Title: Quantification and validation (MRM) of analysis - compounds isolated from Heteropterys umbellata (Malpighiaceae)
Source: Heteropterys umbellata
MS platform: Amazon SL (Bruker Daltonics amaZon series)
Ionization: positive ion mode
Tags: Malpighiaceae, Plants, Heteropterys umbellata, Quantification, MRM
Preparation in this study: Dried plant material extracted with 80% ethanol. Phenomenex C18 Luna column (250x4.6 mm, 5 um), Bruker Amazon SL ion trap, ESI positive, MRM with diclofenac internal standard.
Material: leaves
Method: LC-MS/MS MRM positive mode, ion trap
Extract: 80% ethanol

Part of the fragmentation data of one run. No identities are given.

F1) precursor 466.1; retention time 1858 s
[
MZ 465.2, height 100
MZ 465.4, height 24
]

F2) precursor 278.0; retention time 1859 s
[
MZ 276.1, height 20
MZ 278.2, height 100
]

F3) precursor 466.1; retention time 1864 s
[
MZ 465.3, height 100
MZ 465.4, height 12
]

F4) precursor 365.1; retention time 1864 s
[
MZ 363.1, height 2
MZ 363.4, height 8
MZ 365.2, height 100
MZ 365.4, height 10
]

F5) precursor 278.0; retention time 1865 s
[
MZ 275.9, height 11
MZ 276.2, height 21
MZ 278.1, height 100
]

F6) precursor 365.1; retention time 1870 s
[
MZ 363.2, height 56
MZ 363.4, height 3
MZ 365.1, height 100
MZ 365.4, height 38
]

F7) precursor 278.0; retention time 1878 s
[
MZ 276.2, height 100
MZ 278.2, height 72
]

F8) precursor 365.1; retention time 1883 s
[
MZ 363.3, height 33
MZ 365.2, height 100
]

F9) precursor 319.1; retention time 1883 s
[
MZ 317.2, height 57
MZ 319.1, height 100
]

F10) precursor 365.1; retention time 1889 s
[
MZ 363.1, height 17
MZ 363.4, height 35
MZ 365.2, height 100
]

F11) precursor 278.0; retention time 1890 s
[
MZ 276.6, height 4
MZ 277.1, height 100
MZ 277.4, height 8
MZ 278.1, height 25
]

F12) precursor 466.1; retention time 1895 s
[
MZ 464.1, height 37
MZ 466.3, height 100
]

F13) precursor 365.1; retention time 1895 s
[
MZ 363.1, height 97
MZ 363.4, height 51
MZ 365.1, height 100
]

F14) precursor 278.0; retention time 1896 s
[
MZ 276.2, height 19
MZ 278.1, height 100
]

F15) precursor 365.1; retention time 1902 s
[
MZ 363.1, height 100
MZ 363.4, height 47
MZ 365.1, height 100
]

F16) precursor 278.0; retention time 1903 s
[
MZ 276.2, height 34
MZ 278.1, height 100
]

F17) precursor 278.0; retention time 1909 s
[
MZ 276.1, height 100
MZ 276.3, height 10
MZ 278.2, height 86
]

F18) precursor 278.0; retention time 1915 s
[
MZ 276.1, height 55
MZ 278.1, height 100
]

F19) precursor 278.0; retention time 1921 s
[
MZ 276.2, height 27
MZ 278.1, height 100
]

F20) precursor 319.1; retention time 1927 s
[
MZ 317.2, height 42
MZ 319.2, height 100
]

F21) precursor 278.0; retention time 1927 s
[
MZ 276.2, height 43
MZ 277.9, height 5
MZ 278.2, height 100
]

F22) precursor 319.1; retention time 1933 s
[
MZ 317.1, height 23
MZ 317.5, height 29
MZ 319.2, height 100
]

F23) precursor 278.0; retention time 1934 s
[
MZ 276.2, height 39
MZ 278.1, height 100
]

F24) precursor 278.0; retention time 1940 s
[
MZ 276.1, height 66
MZ 278.1, height 100
]

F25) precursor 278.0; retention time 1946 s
[
MZ 276.1, height 81
MZ 278.0, height 100
MZ 278.2, height 28
]

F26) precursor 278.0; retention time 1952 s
[
MZ 276.0, height 23
MZ 276.2, height 30
MZ 278.2, height 100
]

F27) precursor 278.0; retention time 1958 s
[
MZ 276.0, height 19
MZ 276.2, height 39
MZ 278.2, height 100
MZ 278.3, height 15
]

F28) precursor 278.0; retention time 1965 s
[
MZ 276.1, height 21
MZ 278.2, height 100
]

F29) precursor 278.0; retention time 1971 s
[
MZ 276.1, height 81
MZ 276.2, height 27
MZ 277.9, height 84
MZ 278.2, height 100
]

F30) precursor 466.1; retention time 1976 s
[
MZ 465.2, height 100
MZ 465.4, height 35
MZ 466.4, height 72
]

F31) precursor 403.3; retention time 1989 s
[
MZ 123.2, height 13
MZ 137.2, height 29
MZ 181.0, height 30
MZ 183.0, height 19
MZ 196.9, height 17
MZ 197.2, height 11
MZ 199.1, height 14
MZ 214.2, height 11
MZ 226.8, height 15
MZ 238.1, height 11
MZ 240.2, height 11
MZ 253.2, height 12
MZ 255.1, height 63
MZ 271.0, height 30
MZ 272.2, height 13
MZ 283.2, height 15
MZ 285.1, height 14
MZ 311.2, height 11
MZ 314.1, height 13
MZ 328.2, height 36
MZ 329.2, height 100
MZ 329.5, height 13
MZ 357.2, height 16
MZ 367.2, height 47
MZ 369.2, height 13
MZ 371.1, height 17
MZ 385.3, height 65
MZ 385.6, height 13
]

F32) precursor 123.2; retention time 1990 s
[
MZ 122.3, height 4
MZ 123.3, height 100
MZ 123.6, height 20
]

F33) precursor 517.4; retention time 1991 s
[
MZ 179.1, height 47
MZ 181.0, height 45
MZ 197.0, height 66
MZ 209.0, height 49
MZ 223.1, height 28
MZ 237.1, height 56
MZ 243.1, height 27
MZ 253.1, height 50
MZ 255.1, height 54
MZ 269.1, height 56
MZ 271.1, height 38
MZ 283.0, height 38
MZ 295.1, height 30
MZ 297.1, height 31
MZ 309.0, height 40
MZ 311.2, height 47
MZ 351.3, height 25
MZ 357.2, height 80
MZ 369.1, height 48
MZ 385.2, height 38
MZ 428.2, height 26
MZ 429.2, height 45
MZ 443.3, height 29
MZ 463.2, height 38
MZ 481.3, height 67
MZ 498.2, height 53
MZ 499.2, height 100
MZ 499.7, height 37
]

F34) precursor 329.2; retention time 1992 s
[
MZ 123.2, height 18
MZ 137.1, height 19
MZ 165.1, height 27
MZ 181.2, height 59
MZ 181.6, height 5
MZ 194.9, height 21
MZ 210.9, height 27
MZ 255.1, height 100
MZ 255.6, height 9
MZ 271.1, height 16
MZ 279.0, height 21
]

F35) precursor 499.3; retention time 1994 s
[
MZ 157.1, height 7
MZ 178.2, height 42
MZ 178.6, height 5
MZ 265.2, height 20
MZ 268.2, height 45
MZ 268.6, height 4
MZ 277.2, height 45
MZ 308.2, height 15
MZ 311.9, height 23
MZ 326.2, height 14
MZ 383.4, height 82
MZ 383.9, height 8
MZ 411.2, height 32
MZ 449.1, height 49
MZ 449.5, height 5
MZ 463.3, height 82
MZ 463.7, height 9
MZ 464.2, height 17
MZ 481.2, height 100
MZ 481.7, height 10
]

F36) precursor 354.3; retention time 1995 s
[
MZ 101.4, height 5
MZ 123.3, height 6
MZ 125.3, height 6
MZ 155.0, height 7
MZ 181.2, height 6
MZ 193.2, height 13
MZ 217.0, height 8
MZ 223.1, height 10
MZ 235.2, height 10
MZ 253.1, height 6
MZ 275.2, height 11
MZ 277.0, height 9
MZ 279.0, height 5
MZ 289.2, height 5
MZ 295.2, height 21
MZ 297.2, height 5
MZ 303.1, height 5
MZ 313.3, height 17
MZ 318.1, height 8
MZ 331.3, height 100
MZ 331.7, height 14
MZ 332.3, height 16
MZ 332.9, height 7
MZ 334.2, height 5
MZ 335.2, height 43
MZ 335.6, height 9
MZ 336.2, height 6
MZ 354.3, height 18
]

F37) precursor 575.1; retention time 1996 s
[
MZ 179.1, height 79
MZ 183.0, height 55
MZ 189.2, height 50
MZ 209.0, height 50
MZ 213.1, height 64
MZ 223.0, height 72
MZ 255.1, height 78
MZ 267.1, height 71
MZ 275.0, height 76
MZ 291.4, height 62
MZ 293.0, height 48
MZ 295.2, height 54
MZ 319.3, height 49
MZ 329.0, height 67
MZ 341.3, height 51
MZ 355.2, height 72
MZ 367.1, height 58
MZ 369.2, height 70
MZ 385.1, height 50
MZ 415.2, height 100
MZ 434.3, height 47
MZ 447.1, height 60
MZ 500.3, height 71
MZ 501.2, height 95
MZ 517.2, height 63
MZ 538.3, height 53
MZ 540.3, height 54
MZ 557.2, height 67
]

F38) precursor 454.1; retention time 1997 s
[
MZ 139.2, height 37
MZ 153.1, height 21
MZ 157.1, height 45
MZ 192.6, height 33
MZ 195.1, height 25
MZ 207.1, height 28
MZ 209.1, height 61
MZ 215.1, height 22
MZ 232.9, height 22
MZ 237.0, height 23
MZ 238.1, height 23
MZ 253.1, height 22
MZ 263.1, height 24
MZ 283.2, height 24
MZ 293.1, height 36
MZ 299.3, height 21
MZ 342.0, height 37
MZ 349.2, height 25
MZ 351.2, height 27
MZ 377.3, height 30
MZ 385.1, height 23
MZ 395.1, height 22
MZ 407.4, height 28
MZ 417.2, height 32
MZ 421.9, height 31
MZ 435.2, height 100
MZ 436.2, height 49
MZ 437.4, height 33
]

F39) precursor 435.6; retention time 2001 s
[
MZ 123.3, height 100
MZ 123.7, height 10
MZ 169.2, height 16
MZ 177.1, height 51
MZ 207.1, height 69
MZ 207.4, height 6
MZ 233.1, height 48
MZ 236.1, height 86
MZ 236.5, height 9
MZ 269.2, height 58
MZ 269.6, height 5
MZ 363.1, height 43
MZ 371.1, height 36
MZ 375.1, height 98
MZ 375.5, height 10
MZ 417.2, height 79
MZ 417.6, height 10
]

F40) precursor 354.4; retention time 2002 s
[
MZ 109.4, height 8
MZ 111.4, height 14
MZ 151.2, height 16
MZ 156.0, height 8
MZ 177.1, height 11
MZ 191.4, height 13
MZ 209.2, height 7
MZ 223.0, height 9
MZ 233.2, height 7
MZ 235.2, height 31
MZ 265.1, height 12
MZ 266.1, height 8
MZ 267.1, height 12
MZ 293.1, height 10
MZ 295.1, height 19
MZ 307.2, height 12
MZ 312.2, height 7
MZ 313.4, height 16
MZ 318.2, height 7
MZ 331.3, height 100
MZ 331.6, height 17
MZ 332.3, height 19
MZ 333.6, height 13
MZ 335.2, height 73
MZ 335.6, height 13
MZ 337.3, height 19
MZ 354.3, height 30
MZ 354.7, height 11
]

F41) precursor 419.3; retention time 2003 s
[
MZ 123.2, height 23
MZ 157.2, height 21
MZ 177.1, height 21
MZ 179.1, height 19
MZ 195.0, height 17
MZ 197.1, height 28
MZ 211.0, height 73
MZ 213.1, height 18
MZ 226.9, height 24
MZ 237.2, height 17
MZ 255.0, height 21
MZ 271.1, height 66
MZ 283.2, height 19
MZ 285.1, height 22
MZ 288.1, height 18
MZ 329.1, height 20
MZ 331.3, height 19
MZ 333.6, height 18
MZ 341.3, height 19
MZ 344.1, height 20
MZ 345.1, height 100
MZ 345.7, height 18
MZ 360.9, height 17
MZ 373.4, height 31
MZ 383.2, height 71
MZ 385.3, height 29
MZ 400.5, height 22
MZ 401.2, height 43
]

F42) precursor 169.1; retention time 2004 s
[
MZ 108.5, height 4
MZ 109.3, height 100
MZ 109.7, height 18
MZ 110.3, height 10
MZ 111.3, height 10
MZ 123.3, height 24
MZ 141.1, height 10
MZ 150.2, height 5
MZ 151.1, height 22
]

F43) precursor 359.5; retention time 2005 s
[
MZ 143.1, height 2
MZ 249.2, height 3
MZ 261.1, height 1
MZ 311.3, height 3
MZ 313.3, height 2
MZ 314.8, height 3
MZ 324.3, height 2
MZ 331.3, height 17
MZ 331.7, height 3
MZ 341.3, height 4
MZ 359.4, height 100
]

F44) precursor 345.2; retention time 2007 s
[
MZ 123.3, height 80
MZ 123.7, height 8
MZ 137.2, height 45
MZ 137.4, height 10
MZ 255.1, height 11
MZ 271.1, height 100
MZ 271.5, height 10
MZ 296.1, height 22
MZ 313.1, height 47
MZ 313.5, height 5
]

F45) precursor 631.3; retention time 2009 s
[
MZ 181.2, height 38
MZ 191.1, height 25
MZ 211.1, height 51
MZ 216.8, height 28
MZ 237.1, height 31
MZ 270.9, height 56
MZ 277.1, height 41
MZ 279.1, height 77
MZ 312.9, height 100
MZ 325.2, height 30
MZ 329.2, height 44
MZ 339.9, height 59
MZ 341.2, height 25
MZ 343.2, height 23
MZ 345.4, height 28
MZ 374.2, height 58
MZ 395.9, height 82
MZ 397.2, height 70
MZ 408.1, height 60
MZ 413.2, height 46
MZ 415.3, height 65
MZ 424.2, height 79
MZ 447.5, height 30
MZ 471.1, height 34
MZ 494.3, height 52
MZ 511.2, height 48
MZ 570.3, height 42
MZ 595.9, height 53
]

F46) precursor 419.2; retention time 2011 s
[
MZ 123.4, height 36
MZ 125.3, height 25
MZ 143.2, height 35
MZ 144.1, height 18
MZ 159.2, height 21
MZ 177.1, height 17
MZ 197.1, height 42
MZ 211.0, height 18
MZ 211.7, height 27
MZ 212.8, height 31
MZ 216.9, height 47
MZ 229.1, height 24
MZ 232.1, height 19
MZ 238.3, height 23
MZ 241.1, height 53
MZ 267.1, height 18
MZ 271.0, height 30
MZ 287.9, height 37
MZ 298.2, height 43
MZ 311.7, height 23
MZ 340.4, height 20
MZ 341.1, height 59
MZ 342.1, height 100
MZ 345.3, height 97
MZ 383.1, height 50
MZ 393.1, height 28
MZ 401.2, height 82
MZ 401.6, height 26
]

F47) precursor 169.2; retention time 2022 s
[
MZ 109.4, height 100
MZ 109.7, height 22
MZ 111.3, height 4
MZ 123.3, height 24
MZ 124.3, height 4
MZ 141.1, height 11
MZ 150.2, height 9
MZ 151.2, height 24
MZ 151.5, height 4
MZ 169.0, height 4
]
